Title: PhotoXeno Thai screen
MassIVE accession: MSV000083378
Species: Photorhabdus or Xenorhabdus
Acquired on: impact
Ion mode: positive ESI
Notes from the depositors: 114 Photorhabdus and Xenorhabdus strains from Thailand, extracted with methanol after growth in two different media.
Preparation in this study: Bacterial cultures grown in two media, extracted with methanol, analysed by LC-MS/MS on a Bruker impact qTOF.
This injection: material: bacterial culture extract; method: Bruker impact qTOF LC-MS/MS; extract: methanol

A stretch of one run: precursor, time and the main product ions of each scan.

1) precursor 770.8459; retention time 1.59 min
<peaks>
peak 175.034 I=100
peak 264.136 I=5
peak 273.119 I=7
peak 283.103 I=6
peak 327.078 I=13
peak 345.090 I=6
peak 373.149 I=6
peak 465.119 I=7
peak 467.147 I=8
peak 479.123 I=22
peak 480.127 I=9
peak 491.973 I=10
peak 509.184 I=5
peak 631.164 I=7
</peaks>

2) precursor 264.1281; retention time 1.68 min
<peaks>
peak 97.967 I=15
peak 98.058 I=12
peak 107.048 I=100
peak 108.052 I=7
peak 113.069 I=15
peak 119.048 I=8
peak 122.059 I=5
peak 136.075 I=45
peak 137.077 I=4
peak 147.043 I=4
peak 154.073 I=20
peak 155.080 I=13
peak 167.083 I=4
peak 261.125 I=5
</peaks>

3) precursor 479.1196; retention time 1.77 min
<peaks>
peak 110.071 I=10
peak 116.070 I=5
peak 118.086 I=5
peak 175.034 I=100
peak 183.113 I=6
peak 203.102 I=13
peak 211.107 I=5
peak 229.119 I=15
peak 231.098 I=8
peak 247.128 I=5
peak 250.117 I=8
peak 251.100 I=12
peak 251.136 I=11
peak 283.105 I=5
</peaks>

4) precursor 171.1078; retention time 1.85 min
<peaks>
peak 98.095 I=15
peak 99.055 I=14
peak 103.053 I=17
peak 104.048 I=15
peak 114.091 I=16
peak 117.056 I=12
peak 118.065 I=40
peak 119.068 I=10
peak 122.059 I=11
peak 128.050 I=26
peak 130.064 I=100
peak 132.045 I=18
peak 150.091 I=21
peak 157.076 I=14
</peaks>

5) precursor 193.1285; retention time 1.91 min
<peaks>
peak 105.069 I=6
peak 108.079 I=11
peak 118.064 I=6
peak 120.080 I=15
peak 122.059 I=12
peak 134.095 I=7
peak 136.111 I=19
peak 148.075 I=7
peak 148.111 I=13
peak 150.090 I=56
peak 162.115 I=8
peak 164.107 I=100
peak 165.110 I=10
peak 176.107 I=21
</peaks>

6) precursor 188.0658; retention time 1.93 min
<peaks>
peak 115.054 I=17
peak 117.056 I=13
peak 118.064 I=37
peak 120.080 I=12
peak 122.059 I=12
peak 136.111 I=18
peak 142.064 I=9
peak 143.072 I=21
peak 144.043 I=9
peak 146.059 I=15
peak 148.111 I=12
peak 150.091 I=54
peak 164.107 I=100
peak 176.107 I=22
</peaks>

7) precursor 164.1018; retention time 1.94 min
<peaks>
peak 103.052 I=24
peak 106.064 I=21
peak 107.071 I=16
peak 108.079 I=55
peak 115.054 I=13
peak 117.058 I=23
peak 118.064 I=23
peak 120.080 I=79
peak 121.088 I=27
peak 122.059 I=32
peak 134.096 I=63
peak 136.074 I=18
peak 136.111 I=100
peak 150.091 I=49
</peaks>

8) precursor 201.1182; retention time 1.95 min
<peaks>
peak 103.052 I=8
peak 110.070 I=7
peak 115.053 I=29
peak 117.058 I=13
peak 118.064 I=100
peak 120.079 I=10
peak 130.065 I=24
peak 132.080 I=22
peak 142.064 I=15
peak 143.072 I=25
peak 144.079 I=20
peak 146.059 I=84
peak 159.092 I=7
peak 170.059 I=9
</peaks>

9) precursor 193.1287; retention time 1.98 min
<peaks>
peak 105.068 I=7
peak 106.064 I=8
peak 108.080 I=13
peak 120.080 I=18
peak 122.060 I=13
peak 132.080 I=8
peak 134.095 I=7
peak 136.111 I=26
peak 148.076 I=10
peak 148.111 I=11
peak 150.090 I=54
peak 164.107 I=100
peak 165.111 I=11
peak 176.107 I=23
</peaks>

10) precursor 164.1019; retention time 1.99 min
<peaks>
peak 95.058 I=18
peak 103.053 I=27
peak 106.064 I=44
peak 108.066 I=18
peak 108.079 I=63
peak 110.094 I=16
peak 117.056 I=24
peak 120.080 I=52
peak 121.076 I=23
peak 122.060 I=24
peak 134.095 I=59
peak 135.092 I=19
peak 136.074 I=19
peak 136.111 I=100
</peaks>

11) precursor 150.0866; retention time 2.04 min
<peaks>
peak 95.047 I=12
peak 103.053 I=100
peak 105.043 I=22
peak 109.078 I=13
peak 117.058 I=13
peak 120.079 I=12
peak 121.075 I=16
peak 122.059 I=24
peak 122.082 I=20
peak 123.091 I=32
peak 131.047 I=12
peak 131.107 I=16
peak 135.091 I=51
peak 148.087 I=18
</peaks>

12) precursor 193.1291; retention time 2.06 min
<peaks>
peak 106.064 I=7
peak 108.079 I=14
peak 116.049 I=7
peak 120.080 I=21
peak 122.060 I=14
peak 134.095 I=7
peak 136.111 I=16
peak 144.044 I=9
peak 148.075 I=8
peak 148.111 I=14
peak 150.091 I=56
peak 164.107 I=100
peak 165.110 I=12
peak 176.107 I=16
</peaks>

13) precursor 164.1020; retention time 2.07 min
<peaks>
peak 103.052 I=25
peak 107.059 I=20
peak 107.070 I=18
peak 108.079 I=84
peak 109.083 I=17
peak 120.080 I=100
peak 121.076 I=66
peak 122.059 I=18
peak 122.084 I=24
peak 134.096 I=51
peak 136.075 I=30
peak 136.111 I=78
peak 143.074 I=18
peak 144.081 I=17
</peaks>

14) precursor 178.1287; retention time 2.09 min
<peaks>
peak 106.064 I=11
peak 117.067 I=9
peak 120.080 I=9
peak 121.075 I=26
peak 128.062 I=14
peak 130.065 I=55
peak 131.068 I=11
peak 132.079 I=8
peak 133.075 I=11
peak 134.095 I=11
peak 148.098 I=14
peak 149.106 I=100
peak 153.139 I=11
peak 161.108 I=23
</peaks>

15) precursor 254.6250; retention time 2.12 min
<peaks>
peak 95.058 I=9
peak 103.053 I=16
peak 104.048 I=7
peak 105.033 I=14
peak 106.065 I=6
peak 107.049 I=5
peak 110.070 I=23
peak 117.070 I=7
peak 118.064 I=6
peak 120.080 I=100
peak 121.083 I=13
peak 136.076 I=6
peak 166.086 I=15
peak 241.096 I=7
</peaks>

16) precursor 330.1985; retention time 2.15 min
<peaks>
peak 98.059 I=16
peak 116.070 I=52
peak 117.073 I=7
peak 126.054 I=4
peak 141.102 I=5
peak 183.149 I=12
peak 184.152 I=4
peak 186.124 I=4
peak 187.108 I=4
peak 211.144 I=7
peak 213.123 I=100
peak 214.126 I=26
peak 215.129 I=4
peak 217.118 I=31
</peaks>

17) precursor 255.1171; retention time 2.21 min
<peaks>
peak 103.053 I=18
peak 107.048 I=5
peak 110.070 I=2
peak 115.053 I=1
peak 118.064 I=2
peak 120.080 I=100
peak 121.083 I=12
peak 127.086 I=1
peak 131.048 I=2
peak 136.075 I=1
peak 144.079 I=2
peak 149.060 I=1
peak 166.087 I=8
peak 207.114 I=1
</peaks>

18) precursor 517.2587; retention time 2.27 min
<peaks>
peak 105.064 I=17
peak 116.070 I=43
peak 202.082 I=47
peak 203.066 I=16
peak 261.123 I=100
peak 268.093 I=16
peak 285.120 I=69
peak 286.104 I=43
peak 303.130 I=47
peak 304.114 I=18
peak 384.188 I=29
peak 385.175 I=16
peak 402.198 I=20
peak 403.182 I=16
</peaks>

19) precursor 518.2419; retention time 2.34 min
<peaks>
peak 105.065 I=28
peak 116.070 I=61
peak 202.082 I=44
peak 203.067 I=20
peak 215.139 I=30
peak 261.123 I=100
peak 285.119 I=52
peak 286.103 I=72
peak 303.130 I=38
peak 304.114 I=31
peak 375.187 I=22
peak 384.188 I=29
peak 385.172 I=36
peak 403.181 I=29
</peaks>

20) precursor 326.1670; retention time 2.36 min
<peaks>
peak 98.059 I=12
peak 110.070 I=2
peak 116.070 I=40
peak 117.073 I=2
peak 126.054 I=4
peak 183.149 I=14
peak 184.153 I=1
peak 211.144 I=7
peak 213.123 I=100
peak 214.126 I=10
peak 215.128 I=1
</peaks>

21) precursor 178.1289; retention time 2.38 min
<peaks>
peak 106.065 I=8
peak 108.079 I=8
peak 110.059 I=7
peak 118.063 I=7
peak 120.079 I=7
peak 121.074 I=23
peak 128.048 I=10
peak 128.059 I=8
peak 130.064 I=7
peak 135.093 I=9
peak 148.097 I=11
peak 149.107 I=100
peak 150.109 I=10
peak 161.108 I=26
</peaks>

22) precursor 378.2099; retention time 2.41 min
<peaks>
peak 95.059 I=69
peak 110.070 I=6
peak 116.069 I=27
peak 122.070 I=100
peak 123.073 I=6
peak 133.039 I=8
peak 136.075 I=8
peak 150.066 I=9
peak 218.129 I=7
peak 229.154 I=5
peak 233.128 I=6
peak 235.155 I=43
peak 236.158 I=7
peak 263.150 I=33
</peaks>

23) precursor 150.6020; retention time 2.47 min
<peaks>
peak 95.049 I=10
peak 103.053 I=100
peak 104.057 I=10
peak 105.043 I=13
peak 107.071 I=8
peak 109.089 I=7
peak 117.056 I=18
peak 122.058 I=8
peak 123.091 I=40
peak 124.100 I=14
peak 131.048 I=8
peak 134.097 I=10
peak 136.074 I=10
peak 147.055 I=12
</peaks>

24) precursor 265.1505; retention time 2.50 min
<peaks>
peak 97.968 I=34
peak 98.059 I=24
peak 107.048 I=100
peak 108.052 I=21
peak 110.070 I=28
peak 119.047 I=17
peak 120.080 I=18
peak 128.069 I=18
peak 130.085 I=29
peak 136.075 I=58
peak 137.078 I=17
peak 152.015 I=15
peak 154.073 I=18
peak 202.122 I=24
</peaks>

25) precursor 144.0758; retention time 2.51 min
<peaks>
peak 95.048 I=12
peak 103.053 I=100
peak 105.031 I=12
peak 115.054 I=84
peak 116.057 I=12
peak 117.056 I=61
peak 117.069 I=44
peak 118.064 I=27
peak 120.043 I=10
peak 126.043 I=16
peak 127.053 I=27
peak 128.049 I=51
peak 129.043 I=21
peak 142.064 I=42
</peaks>

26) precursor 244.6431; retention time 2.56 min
<peaks>
peak 96.079 I=18
peak 98.060 I=23
peak 103.053 I=44
peak 110.070 I=21
peak 118.064 I=27
peak 120.080 I=100
peak 128.050 I=18
peak 128.070 I=19
peak 129.069 I=22
peak 129.101 I=18
peak 130.064 I=77
peak 132.080 I=17
peak 156.080 I=34
peak 201.141 I=17
</peaks>

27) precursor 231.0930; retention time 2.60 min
<peaks>
peak 104.049 I=16
peak 108.044 I=7
peak 110.068 I=6
peak 116.049 I=10
peak 116.070 I=24
peak 117.056 I=9
peak 118.065 I=7
peak 126.091 I=15
peak 128.070 I=9
peak 169.077 I=7
peak 170.084 I=32
peak 212.038 I=9
peak 213.102 I=100
peak 214.106 I=17
</peaks>

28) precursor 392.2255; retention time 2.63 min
<peaks>
peak 109.075 I=5
peak 110.070 I=6
peak 116.070 I=4
peak 129.101 I=3
peak 136.087 I=13
peak 147.055 I=6
peak 164.107 I=5
peak 169.134 I=9
peak 193.134 I=4
peak 197.129 I=100
peak 198.132 I=11
peak 234.124 I=6
peak 249.171 I=9
peak 277.166 I=4
</peaks>

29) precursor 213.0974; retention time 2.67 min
<peaks>
peak 97.075 I=11
peak 103.053 I=7
peak 104.050 I=6
peak 109.075 I=16
peak 110.059 I=7
peak 118.064 I=7
peak 130.065 I=8
peak 136.100 I=8
peak 143.073 I=13
peak 144.080 I=100
peak 145.084 I=6
peak 151.123 I=12
peak 155.060 I=6
peak 170.084 I=10
</peaks>

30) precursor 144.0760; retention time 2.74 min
<peaks>
peak 95.046 I=16
peak 102.046 I=19
peak 103.054 I=78
peak 105.043 I=16
peak 115.053 I=83
peak 116.060 I=30
peak 117.056 I=25
peak 118.068 I=13
peak 127.054 I=28
peak 128.049 I=27
peak 128.062 I=23
peak 129.045 I=27
peak 142.068 I=15
peak 144.078 I=100
</peaks>

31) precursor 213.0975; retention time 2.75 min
<peaks>
peak 96.044 I=6
peak 98.058 I=6
peak 117.056 I=10
peak 118.064 I=10
peak 128.050 I=5
peak 130.064 I=5
peak 143.072 I=12
peak 144.080 I=100
peak 145.084 I=9
peak 151.122 I=6
peak 154.074 I=6
peak 155.061 I=7
peak 170.084 I=8
peak 199.123 I=11
</peaks>

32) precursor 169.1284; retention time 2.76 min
<peaks>
peak 95.059 I=100
peak 98.096 I=15
peak 104.049 I=27
peak 107.059 I=9
peak 117.057 I=16
peak 118.065 I=23
peak 120.080 I=14
peak 122.082 I=10
peak 124.111 I=13
peak 126.092 I=8
peak 128.049 I=24
peak 132.042 I=14
peak 144.081 I=9
peak 165.138 I=19
</peaks>

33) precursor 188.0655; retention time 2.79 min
<peaks>
peak 116.049 I=27
peak 117.056 I=19
peak 122.060 I=13
peak 128.049 I=18
peak 129.056 I=22
peak 130.064 I=20
peak 136.111 I=19
peak 144.044 I=100
peak 145.051 I=39
peak 148.110 I=10
peak 150.091 I=37
peak 160.076 I=40
peak 164.107 I=68
peak 176.107 I=19
</peaks>

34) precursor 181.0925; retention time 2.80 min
<peaks>
peak 101.002 I=20
peak 103.052 I=47
peak 106.064 I=50
peak 110.059 I=67
peak 120.080 I=69
peak 123.066 I=20
peak 125.071 I=36
peak 134.095 I=26
peak 136.075 I=25
peak 136.111 I=24
peak 138.090 I=29
peak 151.086 I=29
peak 151.122 I=53
peak 179.118 I=100
</peaks>

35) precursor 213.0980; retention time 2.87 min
<peaks>
peak 98.058 I=7
peak 103.053 I=8
peak 104.049 I=7
peak 110.060 I=6
peak 117.057 I=13
peak 118.064 I=19
peak 130.063 I=6
peak 143.073 I=14
peak 144.080 I=100
peak 145.082 I=5
peak 154.072 I=8
peak 155.060 I=8
peak 170.084 I=5
peak 199.124 I=11
</peaks>

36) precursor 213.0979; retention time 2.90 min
<peaks>
peak 98.059 I=8
peak 104.048 I=7
peak 115.053 I=6
peak 117.056 I=9
peak 118.064 I=13
peak 128.050 I=5
peak 130.065 I=9
peak 143.072 I=19
peak 144.080 I=100
peak 145.085 I=5
peak 155.060 I=7
peak 169.075 I=5
peak 170.084 I=5
peak 199.123 I=10
</peaks>

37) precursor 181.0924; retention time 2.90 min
<peaks>
peak 95.059 I=34
peak 101.002 I=42
peak 103.053 I=38
peak 110.059 I=84
peak 115.052 I=25
peak 117.068 I=25
peak 121.089 I=41
peak 125.070 I=100
peak 134.095 I=40
peak 136.110 I=27
peak 138.092 I=40
peak 151.087 I=43
peak 151.122 I=53
peak 179.118 I=70
</peaks>

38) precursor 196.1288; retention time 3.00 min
<peaks>
peak 98.059 I=18
peak 108.080 I=16
peak 120.080 I=19
peak 122.059 I=16
peak 124.111 I=12
peak 136.111 I=17
peak 148.111 I=12
peak 149.106 I=19
peak 150.091 I=63
peak 150.113 I=16
peak 154.072 I=16
peak 164.108 I=100
peak 176.107 I=22
peak 193.134 I=27
</peaks>

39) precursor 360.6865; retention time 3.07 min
<peaks>
peak 110.070 I=100
peak 116.070 I=74
peak 120.079 I=11
peak 128.070 I=11
peak 129.101 I=53
peak 130.085 I=19
peak 136.075 I=12
peak 138.090 I=28
peak 147.112 I=13
peak 166.085 I=10
peak 171.076 I=18
peak 181.098 I=11
peak 184.097 I=14
peak 214.090 I=32
</peaks>

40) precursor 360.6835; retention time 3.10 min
<peaks>
peak 110.070 I=100
peak 111.072 I=8
peak 116.069 I=81
peak 129.101 I=54
peak 130.085 I=10
peak 138.090 I=8
peak 147.112 I=10
peak 156.076 I=8
peak 166.086 I=10
peak 171.077 I=8
peak 176.119 I=12
peak 214.090 I=28
peak 251.151 I=11
peak 289.158 I=9
</peaks>

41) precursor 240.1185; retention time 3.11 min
<peaks>
peak 95.085 I=24
peak 105.068 I=18
peak 106.065 I=22
peak 108.080 I=39
peak 120.080 I=31
peak 136.075 I=26
peak 148.112 I=19
peak 152.070 I=100
peak 153.077 I=18
peak 154.086 I=17
peak 168.101 I=52
peak 180.066 I=18
peak 194.118 I=83
peak 197.130 I=19
</peaks>

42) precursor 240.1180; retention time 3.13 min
<peaks>
peak 95.084 I=27
peak 105.068 I=19
peak 106.064 I=20
peak 108.080 I=44
peak 120.079 I=27
peak 122.058 I=19
peak 124.075 I=16
peak 136.075 I=37
peak 148.112 I=26
peak 152.070 I=100
peak 154.085 I=18
peak 168.102 I=57
peak 194.117 I=80
peak 197.129 I=21
</peaks>

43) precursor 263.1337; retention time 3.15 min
<peaks>
peak 103.052 I=25
peak 106.064 I=39
peak 107.048 I=22
peak 111.091 I=28
peak 116.069 I=26
peak 118.065 I=19
peak 120.080 I=100
peak 130.065 I=28
peak 170.095 I=40
peak 171.092 I=26
peak 172.112 I=24
peak 199.123 I=64
peak 217.135 I=20
peak 245.128 I=36
</peaks>

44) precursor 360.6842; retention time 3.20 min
<peaks>
peak 110.070 I=100
peak 111.073 I=6
peak 116.069 I=67
peak 120.081 I=8
peak 129.101 I=54
peak 156.077 I=13
peak 166.062 I=8
peak 176.118 I=12
peak 181.096 I=5
peak 213.123 I=7
peak 226.120 I=5
peak 235.120 I=5
peak 251.150 I=10
peak 289.160 I=6
</peaks>

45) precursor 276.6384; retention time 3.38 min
<peaks>
peak 105.032 I=10
peak 110.070 I=100
peak 116.016 I=9
peak 116.070 I=15
peak 120.080 I=26
peak 170.096 I=9
peak 171.092 I=8
peak 183.149 I=24
peak 191.086 I=13
peak 192.094 I=27
peak 199.124 I=7
peak 203.086 I=8
peak 206.152 I=28
peak 220.089 I=23
</peaks>

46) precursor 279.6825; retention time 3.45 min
<peaks>
peak 105.032 I=13
peak 110.070 I=100
peak 116.015 I=12
peak 116.069 I=29
peak 120.080 I=59
peak 128.051 I=10
peak 136.075 I=16
peak 183.148 I=21
peak 192.094 I=20
peak 205.101 I=12
peak 206.152 I=51
peak 220.088 I=81
peak 231.078 I=26
peak 271.104 I=25
</peaks>

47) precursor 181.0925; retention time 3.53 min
<peaks>
peak 95.059 I=6
peak 98.058 I=10
peak 106.063 I=7
peak 108.080 I=9
peak 109.074 I=8
peak 112.111 I=25
peak 114.089 I=9
peak 121.074 I=8
peak 122.083 I=10
peak 124.098 I=7
peak 125.070 I=100
peak 134.059 I=8
peak 138.092 I=14
peak 164.107 I=14
</peaks>

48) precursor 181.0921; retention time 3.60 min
<peaks>
peak 97.074 I=4
peak 97.967 I=4
peak 98.058 I=6
peak 120.080 I=4
peak 121.074 I=4
peak 122.083 I=4
peak 125.070 I=100
peak 126.073 I=7
peak 135.092 I=10
peak 136.074 I=5
peak 138.090 I=4
peak 140.094 I=5
peak 149.108 I=3
peak 153.102 I=9
</peaks>

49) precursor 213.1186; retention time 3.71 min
<peaks>
peak 98.059 I=41
peak 103.053 I=25
peak 115.054 I=20
peak 120.080 I=20
peak 134.015 I=18
peak 140.050 I=38
peak 144.042 I=23
peak 147.025 I=23
peak 167.060 I=100
peak 168.066 I=21
peak 175.041 I=25
peak 185.070 I=37
peak 197.107 I=23
peak 199.121 I=25
</peaks>

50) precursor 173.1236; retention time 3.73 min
<peaks>
peak 95.059 I=20
peak 104.050 I=39
peak 107.072 I=16
peak 115.054 I=28
peak 117.056 I=41
peak 118.064 I=62
peak 119.066 I=15
peak 128.049 I=88
peak 129.065 I=14
peak 130.066 I=20
peak 132.043 I=100
peak 144.082 I=17
peak 146.061 I=32
peak 151.088 I=18
</peaks>

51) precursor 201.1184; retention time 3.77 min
<peaks>
peak 103.053 I=100
peak 106.064 I=66
peak 108.080 I=85
peak 118.065 I=54
peak 130.063 I=60
peak 135.090 I=68
peak 144.078 I=85
peak 154.072 I=71
peak 157.077 I=59
peak 158.083 I=56
peak 163.088 I=68
peak 164.098 I=73
peak 192.125 I=87
peak 199.124 I=89
</peaks>

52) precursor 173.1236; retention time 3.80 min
<peaks>
peak 101.037 I=21
peak 104.048 I=34
peak 115.052 I=34
peak 117.057 I=65
peak 118.063 I=67
peak 127.053 I=18
peak 128.048 I=69
peak 129.045 I=18
peak 130.065 I=100
peak 131.061 I=23
peak 132.044 I=93
peak 134.096 I=18
peak 146.059 I=16
peak 169.075 I=29
</peaks>

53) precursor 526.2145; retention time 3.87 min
<peaks>
peak 110.070 I=9
peak 116.069 I=19
peak 120.080 I=7
peak 129.101 I=7
peak 197.129 I=4
peak 213.123 I=17
peak 217.119 I=10
peak 263.139 I=11
peak 307.181 I=5
peak 314.171 I=5
peak 351.170 I=80
peak 352.174 I=16
peak 397.174 I=7
peak 526.218 I=100
</peaks>

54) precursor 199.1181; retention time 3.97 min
<peaks>
peak 103.053 I=43
peak 104.049 I=13
peak 108.079 I=13
peak 109.088 I=15
peak 117.056 I=16
peak 118.064 I=42
peak 130.065 I=22
peak 157.076 I=100
peak 158.083 I=80
peak 159.087 I=12
peak 163.086 I=10
peak 164.094 I=20
peak 171.092 I=12
peak 192.125 I=11
</peaks>

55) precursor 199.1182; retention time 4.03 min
<peaks>
peak 103.053 I=31
peak 104.049 I=11
peak 109.088 I=13
peak 117.056 I=16
peak 118.064 I=38
peak 130.065 I=16
peak 138.091 I=9
peak 157.076 I=100
peak 158.083 I=91
peak 159.087 I=13
peak 163.086 I=9
peak 164.094 I=17
peak 171.092 I=12
peak 192.126 I=10
</peaks>

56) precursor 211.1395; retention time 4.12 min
<peaks>
peak 98.059 I=90
peak 99.062 I=6
peak 112.026 I=5
peak 114.090 I=27
peak 126.042 I=5
peak 126.077 I=5
peak 127.086 I=6
peak 137.070 I=7
peak 138.127 I=44
peak 153.066 I=16
peak 154.073 I=100
peak 155.078 I=8
peak 155.154 I=20
peak 183.149 I=33
</peaks>

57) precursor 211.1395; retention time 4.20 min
<peaks>
peak 98.059 I=79
peak 114.090 I=29
peak 115.053 I=29
peak 128.061 I=36
peak 129.069 I=15
peak 138.127 I=52
peak 142.065 I=15
peak 143.085 I=36
peak 153.066 I=18
peak 154.073 I=100
peak 155.076 I=9
peak 155.153 I=20
peak 170.096 I=18
peak 183.149 I=38
</peaks>

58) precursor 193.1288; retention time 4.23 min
<peaks>
peak 105.069 I=7
peak 106.065 I=6
peak 108.080 I=8
peak 120.079 I=16
peak 122.059 I=8
peak 122.095 I=6
peak 134.096 I=9
peak 136.075 I=7
peak 136.111 I=16
peak 148.111 I=14
peak 150.091 I=34
peak 164.107 I=100
peak 165.109 I=9
peak 176.107 I=14
</peaks>

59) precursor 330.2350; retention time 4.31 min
<peaks>
peak 128.106 I=42
peak 130.085 I=100
peak 147.112 I=82
peak 156.138 I=71
peak 184.133 I=15
peak 195.092 I=23
peak 221.071 I=35
peak 221.107 I=28
peak 223.086 I=31
peak 223.123 I=27
peak 247.086 I=17
peak 249.102 I=86
peak 250.105 I=15
peak 266.129 I=18
</peaks>

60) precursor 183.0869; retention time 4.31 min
<peaks>
peak 115.053 I=100
peak 116.056 I=10
peak 118.065 I=7
peak 128.061 I=3
peak 129.069 I=3
peak 140.049 I=7
peak 141.057 I=5
peak 142.064 I=15
peak 154.065 I=3
peak 156.080 I=2
peak 167.061 I=3
peak 168.068 I=13
peak 171.091 I=9
peak 181.076 I=4
</peaks>
